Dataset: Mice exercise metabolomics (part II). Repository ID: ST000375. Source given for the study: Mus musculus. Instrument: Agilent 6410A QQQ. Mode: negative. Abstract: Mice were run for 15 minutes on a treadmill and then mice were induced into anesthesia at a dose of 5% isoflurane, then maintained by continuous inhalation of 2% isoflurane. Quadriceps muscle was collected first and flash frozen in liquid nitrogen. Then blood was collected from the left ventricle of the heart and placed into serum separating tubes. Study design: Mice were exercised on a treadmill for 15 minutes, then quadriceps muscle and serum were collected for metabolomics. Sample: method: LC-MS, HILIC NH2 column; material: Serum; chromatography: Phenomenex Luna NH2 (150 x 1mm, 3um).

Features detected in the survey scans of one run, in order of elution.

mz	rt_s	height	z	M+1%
500.259	107	6.8e2	-	-
487.287	108	1.8e3	-	-
250.046	108	1.5e3	-	-
389.126	108	1.5e3	-	-
486.253	108	1.5e3	-	-
459.205	108	8.5e2	-	-
257.822	108	8.3e2	-	-
374.146	108	7.3e2	-	-
360.143	108	6.6e2	-	-
176.989	108	6.6e2	-	-
470.258	109	2.0e3	1	40
234.926	109	1.7e3	-	-
209.937	109	1.2e3	-	-
195.036	109	1.2e3	-	-
517.273	109	1.2e3	-	-
132.873	109	1.1e3	-	-
290.069	109	9.0e2	-	-
116.967	109	8.7e2	-	-
450.109	109	8.0e2	-	-
287.914	109	7.7e2	-	-
211.067	109	6.8e2	-	-
250.983	110	1.3e3	-	-
513.291	110	1.1e3	-	-
170.837	110	9.0e2	-	-
531.293	110	8.6e2	-	-
268.905	110	7.9e2	-	-
251.038	110	7.8e2	-	-
460.239	110	7.0e2	-	-
212.933	110	6.9e2	-	-
135.898	110	6.7e2	-	-
503.276	111	1.5e3	-	-
233.926	111	1.3e3	-	-
501.264	111	1.1e3	-	-
136.936	111	8.8e2	-	-
794.948	112	1.3e3	-	-
744.950	112	9.9e2	-	-
180.993	112	9.9e2	-	-
694.957	112	6.6e2	-	-
844.950	112	6.6e2	-	-
315.082	113	1.8e3	-	-
433.295	113	1.0e3	-	-
299.044	113	8.4e2	-	-
164.839	113	7.7e2	-	-
444.239	113	7.4e2	-	-
162.840	114	1.9e3	-	-
645.126	114	1.6e3	1	52
209.935	114	1.4e3	-	-
663.347	114	8.3e2	-	-
336.902	114	7.4e2	-	-
645.132	115	1.4e3	1	61
304.065	115	1.1e3	-	-
174.958	115	1.0e3	-	-
173.960	115	7.4e2	-	-
222.952	116	1.4e3	-	-
489.280	116	1.3e3	-	-
599.530	116	1.2e3	-	-
513.297	116	1.0e3	-	-
246.941	116	8.8e2	-	-
637.352	117	6.9e2	-	-
411.245	118	1.2e3	-	-
186.973	118	1.0e3	-	-
413.240	118	9.0e2	-	-
300.933	118	8.3e2	-	-
91.024	119	1.7e3	-	-
627.556	119	1.0e3	-	-
421.155	120	9.4e2	1	36
284.956	120	8.9e2	-	-
371.068	121	1.6e3	-	-
298.049	121	1.2e3	-	-
419.255	121	8.2e2	-	-
345.093	121	7.2e2	-	-
315.077	122	1.5e3	-	-
334.147	122	8.9e2	-	-
631.508	122	6.6e2	-	-
225.027	123	1.2e3	-	-
655.549	124	6.7e2	-	-
123.014	126	1.6e3	-	-
177.039	126	6.8e2	-	-
253.096	126	6.7e2	-	-
208.074	127	7.5e2	-	-
112.052	132	8.0e2	-	-
205.108	133	1.0e3	-	-
208.071	136	7.8e2	-	-
314.906	136	7.7e2	-	-
185.155	138	7.8e2	-	-
186.973	138	6.9e2	-	-
332.917	140	7.8e2	-	-
268.800	141	8.2e2	-	-
354.854	141	7.5e2	-	-
259.921	141	6.9e2	-	-
135.894	142	9.4e2	-	-
352.860	142	7.9e2	-	-
94.925	143	9.1e2	-	-
806.991	143	8.7e2	-	-
727.994	143	8.2e2	-	-
705.991	143	7.9e2	-	-
284.774	143	7.7e2	-	-
421.155	143	7.3e2	-	-
152.883	143	6.6e2	-	-
422.791	144	8.5e2	-	-
152.886	144	6.6e2	-	-
198.955	145	9.2e2	-	-
395.276	145	7.7e2	-	-
121.030	146	1.2e3	-	-
388.822	146	1.2e3	-	-
352.855	146	1.0e3	-	-
276.930	146	8.1e2	-	-
855.978	147	1.6e3	-	-
390.823	147	1.3e3	-	-
92.928	147	1.2e3	-	-
332.915	147	1.2e3	-	-
144.066	147	1.0e3	-	-
1033.987	147	9.4e2	-	-
129.092	148	1.5e3	-	-
386.821	148	9.9e2	-	-
329.096	148	6.8e2	-	-
424.790	148	6.7e2	-	-
273.154	149	1.9e3	-	-
116.929	149	1.6e3	-	-
272.154	149	1.5e3	-	-
1031.982	149	1.1e3	-	-
842.546	150	9.1e2	-	-
840.534	151	1.2e3	1	74
794.556	151	1.0e3	-	-
326.032	151	8.6e2	-	-
443.178	151	8.4e2	-	-
146.025	151	7.6e2	-	-
694.958	152	1.7e3	-	-
234.005	152	1.2e3	-	-
241.217	152	8.7e2	-	-
788.523	153	1.2e3	-	-
848.492	153	8.3e2	-	-
305.082	153	8.3e2	-	-
750.544	153	8.2e2	-	-
116.965	153	7.5e2	-	-
644.961	154	1.9e3	-	-
726.543	154	9.8e2	-	-
580.965	154	8.9e2	-	-
743.543	154	6.6e2	-	-
700.530	155	1.0e3	-	-
195.906	155	7.1e2	-	-
716.524	155	7.0e2	-	-
530.969	157	7.8e2	-	-
594.962	158	1.7e3	-	-
544.967	158	1.1e3	-	-
180.992	158	9.5e2	-	-
314.902	160	9.7e2	-	-
480.968	160	8.3e2	-	-
141.018	161	2.0e3	-	-
194.906	161	1.7e3	-	-
365.029	161	1.1e3	-	-
430.973	161	9.2e2	-	-
844.947	162	8.9e2	-	-
227.203	163	1.4e3	-	-
444.975	163	1.0e3	-	-
494.969	164	1.1e3	-	-
225.086	164	7.7e2	-	-
794.950	165	1.6e3	-	-
380.977	165	1.1e3	-	-
744.956	166	1.4e3	-	-
262.060	166	1.1e3	-	-
271.087	166	6.8e2	-	-
325.022	167	9.0e2	-	-
331.921	167	7.5e2	-	-
694.957	170	1.6e3	-	-
241.217	170	1.2e3	-	-
394.976	170	8.6e2	-	-
311.913	170	6.7e2	-	-
244.989	170	6.5e2	-	-
644.958	171	1.4e3	-	-
280.983	171	1.1e3	-	-
251.039	171	8.9e2	-	-
276.935	171	7.8e2	-	-
344.980	171	7.2e2	-	-
269.248	171	7.2e2	-	-
259.924	171	6.5e2	-	-
705.996	172	7.4e2	-	-
257.925	173	1.0e3	-	-
330.975	174	1.3e3	-	-
209.069	174	9.9e2	-	-
329.095	174	7.3e2	-	-
160.843	175	9.8e2	-	-
347.091	175	7.0e2	-	-
274.052	176	1.6e3	-	-
594.963	176	1.1e3	-	-
225.086	176	7.8e2	-	-
329.919	176	7.2e2	-	-
280.985	177	1.6e3	-	-
594.967	177	1.0e3	-	-
316.063	177	9.5e2	-	-
480.971	177	8.1e2	-	-
544.966	179	1.3e3	-	-
162.840	179	1.1e3	-	-
194.988	180	8.6e2	-	-
288.069	180	7.2e2	-	-
286.103	180	6.7e2	-	-
330.078	181	8.9e2	-	-
257.928	182	7.8e2	-	-
421.227	183	1.6e3	-	-
494.967	183	1.1e3	-	-
121.031	183	9.8e2	-	-
344.982	183	8.1e2	-	-
351.224	183	8.0e2	-	-
336.900	184	7.7e2	-	-
180.990	185	1.6e3	-	-
389.022	185	6.7e2	-	-
307.194	186	1.2e3	-	-
326.035	186	6.7e2	-	-
334.146	186	6.6e2	-	-
208.072	187	1.9e3	-	-
380.977	187	1.1e3	-	-
345.094	187	9.3e2	-	-
330.084	187	9.0e2	-	-
281.248	187	7.1e2	-	-
444.976	188	1.2e3	-	-
250.040	188	7.5e2	-	-
293.180	190	1.7e3	-	-
288.909	190	8.4e2	-	-
262.062	190	8.1e2	-	-
129.093	192	9.6e2	-	-
174.957	192	7.7e2	-	-
211.066	192	6.5e2	-	-
339.035	193	1.1e3	-	-
279.164	195	1.1e3	-	-
194.988	195	9.0e2	-	-
880.023	195	7.0e2	-	-
330.975	196	1.2e3	-	-
329.095	196	1.0e3	-	-
329.924	196	7.2e2	-	-
311.912	196	6.9e2	-	-
417.074	197	1.5e3	-	-
394.975	197	9.3e2	-	-
173.959	197	8.3e2	-	-
230.985	198	1.5e3	-	-
199.171	198	1.1e3	-	-
331.918	198	8.2e2	-	-
286.105	199	7.6e2	-	-
262.064	200	7.6e2	-	-
235.182	201	1.3e3	-	-
276.052	201	8.7e2	-	-
144.068	201	8.0e2	-	-
326.034	203	7.5e2	-	-
259.922	204	7.1e2	-	-
280.986	205	1.4e3	-	-
199.169	205	8.1e2	-	-
199.805	207	1.2e3	-	-
271.161	208	9.0e2	-	-
265.152	208	8.7e2	-	-
136.936	208	8.4e2	-	-
494.971	208	8.1e2	-	-
313.911	208	6.7e2	-	-
330.079	210	1.1e3	-	-
262.061	210	9.7e2	-	-
250.044	210	7.2e2	-	-
234.927	210	6.8e2	-	-
365.032	211	1.2e3	-	-
297.154	211	9.4e2	-	-
347.089	211	8.0e2	-	-
288.069	211	7.4e2	-	-
130.994	212	1.7e3	-	-
336.899	212	7.0e2	-	-
177.040	213	1.1e3	-	-
135.972	213	7.1e2	-	-
230.987	214	1.8e3	-	-
154.950	216	1.9e3	-	-
345.090	216	1.5e3	-	-
199.171	216	1.3e3	-	-
199.808	216	9.8e2	-	-
276.935	216	7.6e2	-	-
435.084	216	7.5e2	-	-
262.063	218	8.2e2	-	-
208.073	219	1.8e3	-	-
288.911	219	1.3e3	-	-
444.981	219	7.5e2	-	-
177.044	220	1.1e3	-	-
225.082	220	9.1e2	-	-
271.087	221	1.0e3	-	-
276.051	223	7.8e2	-	-
352.855	223	7.1e2	-	-
286.108	224	6.7e2	-	-
286.913	225	1.9e3	-	-
256.237	225	1.8e3	-	-
806.991	225	1.4e3	-	-
705.992	225	1.0e3	-	-
281.251	225	8.0e2	-	-
121.031	226	9.2e2	-	-
326.030	227	9.4e2	-	-
274.060	228	1.8e3	-	-
119.031	228	1.3e3	-	-
174.964	228	6.9e2	-	-
345.099	229	1.3e3	-	-
325.024	229	1.2e3	-	-
251.103	229	1.1e3	-	-
269.252	229	1.0e3	-	-
248.050	230	2.0e3	-	-
235.191	231	1.1e3	-	-
594.965	231	8.9e2	-	-
225.087	232	7.9e2	-	-
199.172	233	1.1e3	-	-
141.018	234	1.9e3	-	-
251.096	234	1.6e3	-	-
1031.976	234	1.4e3	-	-
121.031	234	1.1e3	-	-
330.974	234	1.0e3	-	-
265.150	234	8.5e2	-	-
1033.986	234	7.7e2	-	-
727.993	234	7.3e2	-	-
250.981	234	6.7e2	-	-
284.269	235	1.3e3	-	-
129.092	235	9.3e2	-	-
194.990	235	6.8e2	-	-
435.089	235	6.6e2	-	-
365.029	236	9.5e2	-	-
211.062	236	8.3e2	-	-
199.806	237	1.1e3	-	-
365.035	238	8.2e2	-	-
124.009	239	8.9e2	-	-
135.973	239	7.5e2	-	-
160.845	240	9.8e2	-	-
262.065	240	6.9e2	-	-
177.041	241	9.4e2	-	-
262.061	241	8.1e2	-	-
347.092	241	8.1e2	-	-
144.068	241	6.6e2	-	-
162.843	242	7.9e2	-	-
326.036	242	7.2e2	-	-
136.938	242	6.6e2	-	-
334.152	242	6.6e2	-	-
444.980	244	7.4e2	-	-
345.090	246	1.4e3	-	-
164.837	247	6.6e2	-	-
330.921	248	2.0e3	-	-
241.219	248	1.2e3	-	-
177.043	248	8.9e2	-	-
336.901	248	7.0e2	-	-
314.907	250	9.6e2	-	-
136.936	250	7.6e2	-	-
250.042	251	1.0e3	-	-
444.976	251	7.8e2	-	-
234.008	252	7.2e2	-	-
129.093	253	8.8e2	-	-
262.066	253	7.1e2	-	-
325.021	254	1.0e3	-	-
211.065	254	9.1e2	-	-
235.182	255	1.2e3	-	-
339.037	256	1.0e3	-	-
694.956	256	1.0e3	-	-
244.987	256	6.9e2	-	-
330.977	257	9.5e2	-	-
389.025	257	6.7e2	-	-
234.008	258	8.1e2	-	-
286.103	258	7.8e2	-	-
143.109	259	1.9e3	-	-
271.085	259	1.2e3	-	-
271.088	261	1.0e3	-	-
365.031	261	9.5e2	-	-
444.974	261	8.8e2	-	-
330.084	262	9.3e2	-	-
94.926	264	7.1e2	-	-
330.920	265	1.8e3	-	-
332.916	266	9.8e2	-	-
430.975	266	7.2e2	-	-
280.984	267	9.9e2	-	-
209.071	267	8.7e2	-	-
130.994	269	1.7e3	-	-
262.061	270	1.1e3	-	-
417.074	271	1.6e3	1	31
209.068	271	1.0e3	-	-
313.908	271	7.3e2	-	-
336.899	271	6.5e2	-	-
233.927	272	6.9e2	-	-
59.015	273	1.8e3	-	-
250.044	273	8.8e2	-	-
194.988	274	8.1e2	-	-
356.994	274	6.9e2	-	-
332.917	275	9.8e2	-	-
259.922	276	7.6e2	-	-
190.015	276	7.4e2	-	-
435.083	276	7.1e2	-	-
257.928	277	8.9e2	-	-
325.021	278	1.5e3	-	-
345.090	279	1.5e3	-	-
331.099	279	6.5e2	-	-
280.985	280	1.3e3	-	-
276.050	281	8.7e2	-	-
417.074	282	1.6e3	-	-
330.973	283	9.1e2	-	-
177.042	284	1.0e3	-	-
380.976	284	1.0e3	-	-
314.904	284	9.3e2	-	-
330.079	284	7.5e2	-	-
234.922	284	7.3e2	-	-
326.029	285	9.0e2	-	-
199.171	286	1.9e3	-	-
594.963	286	1.0e3	-	-
276.055	286	9.5e2	-	-
331.104	288	7.3e2	-	-
494.969	289	9.7e2	-	-
262.065	289	8.2e2	-	-
345.089	290	1.6e3	-	-
